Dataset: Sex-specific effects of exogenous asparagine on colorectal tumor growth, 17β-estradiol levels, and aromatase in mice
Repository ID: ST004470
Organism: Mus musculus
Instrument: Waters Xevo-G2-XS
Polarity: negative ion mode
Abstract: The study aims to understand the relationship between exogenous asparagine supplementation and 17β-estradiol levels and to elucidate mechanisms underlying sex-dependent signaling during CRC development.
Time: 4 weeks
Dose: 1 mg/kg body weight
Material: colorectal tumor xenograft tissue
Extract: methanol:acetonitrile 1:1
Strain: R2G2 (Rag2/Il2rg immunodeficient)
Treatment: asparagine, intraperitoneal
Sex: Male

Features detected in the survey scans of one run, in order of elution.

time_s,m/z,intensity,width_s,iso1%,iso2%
164,488.351,2.4e3,3,31,-
164,593.368,2.2e3,5,59,-
164,524.327,1.7e3,5,38,-
164,729.430,5.2e3,5,38,-
164,1159.718,3.8e3,3,72,88
164,309.281,2.8e3,3,28,-
164,593.867,1.4e3,4,-,-
164,184.060,1.4e3,3,-,-
165,851.661,7.8e3,14,45,21
165,799.665,6.2e3,14,54,27
165,248.971,3.7e3,6,-,-
165,727.413,2.8e3,5,42,-
165,731.427,2.0e3,6,-,-
165,580.360,1.2e3,7,59,-
166,823.634,3.1e3,11,56,32
166,1133.697,1.3e3,5,84,-
166,502.301,1.2e3,3,-,-
166,498.307,1.2e4,3,27,56
166,222.023,4.5e3,3,-,-
166,418.346,1.8e3,3,-,-
166,502.309,1.3e3,4,-,-
166,371.203,1.3e3,2,-,-
166,979.349,2.0e3,3,-,-
167,460.318,1.1e4,4,32,-
167,496.296,6.7e3,4,26,-
167,178.063,6.0e3,6,9,35
167,875.670,1.6e3,8,-,-
167,925.673,1.4e3,3,51,-
167,416.329,1.3e3,4,-,-
167,1163.748,1.2e3,6,61,-
167,148.074,1.4e3,3,-,-
167,147.043,1.3e3,3,-,-
167,983.353,1.1e3,2,-,-
167,836.676,2.1e3,3,-,-
167,1194.685,1.3e3,7,42,-
167,1016.009,1.3e3,3,-,-
167,767.579,2.5e3,5,-,-
167,855.658,1.7e3,5,-,-
167,676.995,1.5e3,7,-,-
167,942.016,1.3e3,5,-,-
167,494.279,1.2e3,4,-,-
167,876.673,1.2e3,9,-,-
168,876.663,1.3e3,4,-,-
168,947.008,1.1e3,8,-,-
168,202.106,7.8e3,3,-,-
168,795.633,7.6e3,5,49,-
168,872.676,3.6e3,7,-,-
168,279.232,2.5e3,4,-,-
168,458.304,2.3e3,3,-,-
168,843.612,1.9e3,4,73,-
168,693.330,1.6e3,4,-,-
168,1194.018,1.3e3,8,-,-
168,797.651,1.2e4,6,48,-
168,869.670,2.0e3,5,-,-
168,870.674,1.9e3,7,-,-
168,982.008,1.8e3,8,-,-
168,227.011,1.6e3,2,-,-
168,945.336,1.4e3,8,-,-
169,822.623,3.0e3,6,-,-
169,873.338,2.7e3,6,-,-
169,206.080,2.3e3,3,-,-
169,944.674,1.6e3,8,-,-
169,927.006,1.5e3,7,-,-
169,1105.012,1.4e3,5,-,-
169,515.992,1.3e3,7,-,-
169,824.632,1.2e3,5,-,-
169,474.274,1.1e3,3,-,-
169,470.279,9.7e3,3,28,66
169,763.594,6.3e3,4,42,-
169,819.610,5.5e3,6,51,-
169,743.550,3.1e3,4,-,-
169,874.671,2.8e3,8,-,-
169,473.276,1.7e3,3,-,-
169,982.678,1.5e3,8,-,-
169,1016.020,1.3e3,4,-,-
169,1195.348,1.3e3,6,-,-
169,980.673,2.7e3,8,-,-
169,980.012,2.7e3,8,-,-
169,251.076,2.4e3,5,-,-
169,390.314,2.3e3,4,-,-
169,769.615,2.2e3,4,-,-
170,821.625,5.4e3,13,-,-
170,838.003,3.8e3,7,-,-
170,694.665,3.1e3,7,22,65
170,874.005,2.6e3,8,27,49
170,871.342,1.8e3,7,-,-
170,837.005,1.5e3,7,-,-
170,498.990,1.3e3,6,-,-
170,1050.682,1.3e3,8,59,-
170,676.325,1.3e3,4,-,-
170,1014.681,1.2e3,8,-,-
170,784.999,1.2e3,8,-,-
170,657.998,1.2e3,8,-,-
170,983.337,1.2e3,5,-,-
170,253.215,2.9e3,4,-,-
170,838.664,2.0e3,8,-,-
170,468.266,1.4e3,3,-,-
170,676.334,1.3e3,7,-,-
170,660.660,1.2e3,7,-,-
170,432.287,3.1e3,4,24,-
170,791.581,3.1e3,3,-,-
170,693.998,2.6e3,8,-,-
170,836.668,2.2e3,6,-,-
170,659.994,1.6e3,7,-,-
170,978.015,1.4e3,8,-,-
170,623.994,1.4e3,8,-,-
170,677.660,1.3e3,8,-,-
170,977.348,1.3e3,7,-,-
170,946.668,1.1e3,8,-,-
171,167.045,1.1e4,2,-,-
171,978.680,2.3e3,8,-,-
171,872.008,2.2e3,8,-,-
171,945.009,1.9e3,8,64,-
171,1052.679,1.6e3,6,-,-
171,943.344,1.5e3,7,-,-
171,1006.685,1.4e3,3,-,-
171,692.667,1.3e3,8,-,-
171,697.994,1.3e3,6,-,-
171,1053.011,1.2e3,7,-,-
171,1016.674,1.1e3,2,-,-
171,997.006,1.1e3,6,-,-
171,783.005,1.1e3,7,70,-
171,1080.016,1.1e3,7,-,-
171,783.665,1.1e3,6,72,-
171,946.007,3.2e3,7,-,-
171,793.590,3.0e3,5,-,-
171,661.528,2.6e3,4,-,-
171,837.336,2.4e3,8,-,-
171,836.006,2.4e3,6,-,-
171,839.999,2.0e3,8,-,-
171,1050.017,1.8e3,7,60,-
171,875.335,1.8e3,7,-,-
171,1078.512,1.6e3,5,76,-
171,926.340,1.6e3,7,-,-
171,462.989,1.6e3,5,-,-
171,925.678,1.5e3,5,-,-
171,659.327,1.5e3,7,-,-
171,942.677,1.4e3,8,109,-
171,942.008,1.4e3,3,-,-
171,943.512,1.2e3,6,-,-
171,928.337,1.2e3,7,-,-
171,729.997,1.1e3,8,54,104
171,999.009,1.1e3,8,-,-
171,675.665,1.1e3,6,-,-
171,355.982,1.1e3,6,-,-
171,678.993,1.1e3,7,-,-
171,711.517,5.6e3,4,42,39
171,979.344,2.4e3,3,40,-
171,767.567,2.3e3,3,-,-
171,696.664,2.1e3,3,-,-
171,838.674,2.0e3,4,-,-
171,927.013,1.6e3,2,-,-
171,140.974,1.5e3,7,-,-
171,142.971,1.5e3,7,-,-
171,871.334,1.5e3,3,-,-
171,697.326,1.5e3,7,-,-
171,839.004,1.4e3,5,138,-
171,658.666,1.4e3,7,-,-
171,641.661,1.2e3,7,-,-
171,835.341,1.2e3,7,-,-
171,678.325,1.2e3,3,-,-
171,605.661,1.1e3,7,-,-
171,673.477,1.1e3,3,-,-
171,640.996,1.1e3,7,-,-
171,731.336,1.1e3,5,-,-
172,944.009,3.0e3,7,-,-
172,695.329,2.9e3,7,-,-
172,695.994,2.7e3,7,-,-
172,1052.014,2.5e3,6,-,-
172,693.337,2.2e3,3,30,-
172,944.510,1.5e3,6,78,-
172,1051.347,1.4e3,8,58,-
172,193.977,1.4e3,8,-,-
172,908.672,1.4e3,8,-,-
172,1106.015,1.3e3,6,105,-
172,910.006,1.2e3,8,-,-
172,354.984,1.2e3,8,-,-
172,909.344,1.1e3,5,-,-
172,927.671,1.4e3,8,-,-
172,948.003,1.2e3,4,-,-
172,765.563,4.0e3,8,54,-
172,442.247,1.9e3,3,-,-
172,406.271,5.1e3,3,25,33
172,444.243,1.2e3,2,-,-
173,196.027,1.0e4,2,-,-
173,737.809,3.8e3,1,-,-
173,419.098,3.1e3,2,-,-
173,161.007,2.0e3,7,-,-
173,715.573,1.6e3,5,-,-
173,1007.571,6.2e3,2,54,26
173,243.059,4.8e3,7,-,-
173,192.065,3.4e3,3,-,-
173,369.092,2.9e3,1,-,-
173,134.893,2.1e3,3,-,-
173,396.069,1.9e3,1,-,-
173,211.096,1.6e3,7,-,-
173,188.054,1.6e3,3,-,-
173,79.956,1.6e3,1,-,-
173,310.045,1.5e3,3,-,-
173,795.495,1.4e3,3,-,-
173,1007.690,1.3e3,7,87,-
173,149.985,1.2e3,1,-,-
173,220.062,7.2e3,3,-,-
173,852.554,5.4e3,2,45,-
173,326.109,5.2e3,4,-,-
173,1004.632,3.1e3,2,-,-
173,225.183,2.7e3,2,-,-
173,964.677,1.8e3,10,55,57
173,231.005,1.6e3,2,-,-
173,258.053,1.5e3,4,-,-
173,687.813,1.2e3,2,-,-
174,789.612,1.6e3,2,-,-
174,312.092,1.0e4,3,15,4
174,747.842,5.2e3,1,-,-
174,775.594,1.6e3,5,-,-
174,546.392,1.2e4,4,28,14
174,764.582,7.5e3,4,-,-
174,761.861,3.7e3,2,-,-
175,859.599,1.1e4,3,54,-
175,857.670,4.8e3,6,52,-
175,895.576,4.2e3,5,-,-
175,616.470,1.6e3,5,40,-
175,724.485,1.1e3,3,78,-
175,659.511,1.1e4,3,36,11
175,709.502,4.3e3,5,39,46
175,544.375,2.4e3,4,28,-
175,216.047,1.6e3,2,-,-
176,731.531,3.9e3,2,42,-
176,157.035,3.9e3,5,-,-
176,717.519,3.2e3,4,53,-
176,789.604,1.4e3,3,-,-
176,114.029,1.2e3,5,-,-
176,518.360,1.0e4,3,32,-
176,871.686,5.2e3,6,58,-
176,896.580,3.7e3,6,75,51
176,873.699,3.1e3,6,51,33
176,818.587,2.9e3,7,56,-
176,520.375,2.7e3,4,30,-
176,657.493,2.2e3,3,43,-
176,743.541,1.8e3,8,-,-
176,790.557,1.4e3,4,-,-
176,673.482,1.4e3,4,-,-
176,1006.697,1.3e3,3,-,-
176,724.517,1.3e3,3,-,-
176,552.362,1.2e3,3,-,-
176,271.189,1.2e3,6,-,-
176,725.498,1.2e3,8,52,-
176,181.048,3.0e3,3,11,-
176,845.665,1.9e3,5,-,-
176,766.553,1.5e3,3,-,-
176,201.024,1.3e3,5,-,-
176,217.002,1.3e3,3,-,-
176,894.574,1.2e3,3,-,-
176,844.608,1.1e3,4,-,-
176,215.073,1.1e3,4,-,-
177,918.605,1.4e3,4,-,-
177,726.539,1.3e3,11,55,-
177,406.197,1.2e3,3,-,-
177,550.348,3.7e3,3,27,-
177,564.365,3.3e3,3,29,-
177,516.341,1.9e3,3,28,-
177,778.560,1.8e3,7,-,-
177,802.559,1.5e3,8,-,-
177,849.652,1.5e3,3,-,-
177,904.593,1.3e3,4,67,-
177,190.017,1.2e3,7,-,-
177,714.508,1.1e3,8,-,-
177,830.590,1.1e3,4,-,-
177,492.344,9.4e3,4,31,6
177,248.971,5.5e3,15,-,-
177,804.572,2.8e3,6,52,-
177,906.611,2.6e3,4,-,-
177,188.017,1.4e3,5,-,-
177,602.342,1.4e3,3,35,-
177,588.327,1.3e3,3,36,-
177,776.543,1.3e3,5,-,-
177,830.581,1.3e3,3,-,-
177,724.488,1.2e3,4,-,-
177,894.560,1.1e3,3,-,-
178,920.624,3.2e3,4,52,30
178,846.592,1.3e3,3,-,-
178,410.148,1.2e3,3,-,-
178,582.370,4.3e3,3,32,-
178,792.573,1.9e3,5,-,-
178,1166.881,1.4e3,4,55,-
178,779.563,1.1e3,3,-,-
178,795.543,1.1e3,3,-,-
178,893.559,1.1e3,7,-,-
178,374.174,1.0e4,3,19,9
178,199.169,3.5e3,3,15,-
178,566.344,1.1e4,3,29,-
178,524.334,9.8e3,2,31,-
178,568.359,3.7e3,3,27,-
178,824.540,1.5e3,5,53,34
178,122.974,1.5e3,12,-,-
178,514.302,1.4e3,2,34,-
178,145.012,1.1e3,8,-,-
179,488.312,6.3e3,3,29,-
179,556.317,1.4e3,3,32,59
179,208.059,1.3e3,5,-,-
179,121.028,1.1e3,11,-,-
179,538.350,1.2e4,3,23,-
179,580.359,1.1e4,3,33,-
179,869.549,4.2e3,4,48,-
179,507.325,1.8e3,3,-,-
179,905.515,1.7e3,3,-,-
179,215.070,1.1e3,3,-,-
179,832.510,4.9e3,4,-,-
179,870.550,1.9e3,2,-,-
180,837.544,5.3e3,5,-,-
180,178.049,4.3e3,3,15,-
180,723.494,1.7e3,5,63,-
180,927.613,1.2e3,4,54,-
180,838.554,8.7e3,5,-,-
180,907.530,4.5e3,4,54,-
180,564.329,3.7e3,3,33,-
180,867.537,3.1e3,4,54,-
180,808.513,2.7e3,4,-,-
180,925.604,1.2e3,3,-,-
180,524.278,6.6e3,2,34,22
180,578.343,4.8e3,3,34,-
180,871.562,2.6e3,4,50,-
180,502.293,1.6e3,4,-,-
180,279.232,1.4e3,9,-,-
180,777.575,1.2e3,2,-,-
180,806.494,1.2e3,5,-,-
181,843.536,2.8e3,2,-,-
181,500.275,1.1e4,3,24,-
181,886.085,3.8e3,2,-,-
181,450.297,2.7e3,4,32,-
181,899.582,2.2e3,3,42,-
181,900.570,1.4e3,3,-,-
181,841.575,1.2e3,9,-,-
182,540.330,1.0e4,3,28,6
182,188.091,2.6e3,3,-,-
182,612.330,2.3e3,4,34,28
182,596.394,1.2e3,4,29,-
182,303.232,1.1e3,6,-,-
182,881.515,1.2e4,3,51,-
182,460.281,7.7e3,3,26,-
182,594.375,7.0e3,3,30,-
182,916.595,1.8e3,7,-,-
182,918.605,1.1e3,2,-,-
182,608.389,8.4e3,3,34,-
182,840.571,2.5e3,8,-,-
182,172.097,1.7e3,4,-,-
182,855.495,1.5e3,3,-,-
182,562.385,1.5e3,5,40,-
183,812.539,7.4e3,7,41,-
183,436.497,6.2e3,3,-,-
183,842.588,3.9e3,16,-,-
183,552.326,3.0e3,4,-,-
183,873.570,2.9e3,3,50,-
183,626.343,2.9e3,4,49,-
183,538.313,1.6e3,3,-,-
183,534.352,4.5e3,6,30,-
183,917.608,2.1e3,10,-,-
183,602.341,6.6e3,3,32,-
183,606.376,3.8e3,3,43,-
183,592.361,2.7e3,4,36,-
183,959.640,2.0e3,3,58,-
183,604.357,1.7e3,3,-,-
184,814.555,7.4e3,14,46,-
184,176.037,7.4e3,3,10,-
184,588.330,4.5e3,3,32,24
184,957.626,2.4e3,3,55,-
184,532.338,2.2e3,4,-,-
184,434.265,1.4e3,4,-,-
184,279.229,1.4e3,3,-,-
184,536.370,1.2e3,5,-,-
184,744.514,1.1e3,6,-,-
184,845.602,1.1e3,3,-,-
184,784.509,7.3e3,6,49,-
184,283.263,3.4e3,9,-,-
184,843.589,2.0e3,19,-,-
184,558.328,1.8e3,3,34,-
184,128.034,1.5e3,3,-,-
184,148.111,1.1e3,12,-,-
184,870.611,1.1e3,8,-,-
185,699.494,3.6e3,12,46,-
185,476.275,7.1e3,3,23,-
185,192.031,6.4e3,4,8,-
185,114.054,2.0e3,11,-,-
185,1087.688,1.3e3,3,56,-
185,875.565,1.3e3,7,-,-
185,862.659,1.2e3,5,-,-
185,758.495,6.4e3,9,48,-
185,300.037,2.5e3,4,-,-
185,435.248,1.4e3,5,-,-
185,1101.703,1.1e3,3,-,-
185,892.593,1.6e3,6,29,-
185,847.535,1.1e3,5,66,-
186,452.277,6.4e3,3,-,-
186,528.307,6.3e3,5,28,-
186,817.571,1.5e3,5,-,-
186,1061.676,1.2e3,3,-,-
186,526.290,4.2e3,4,31,-
186,831.498,1.8e3,4,-,-
186,821.543,1.3e3,8,64,-
187,732.479,2.0e3,11,47,-
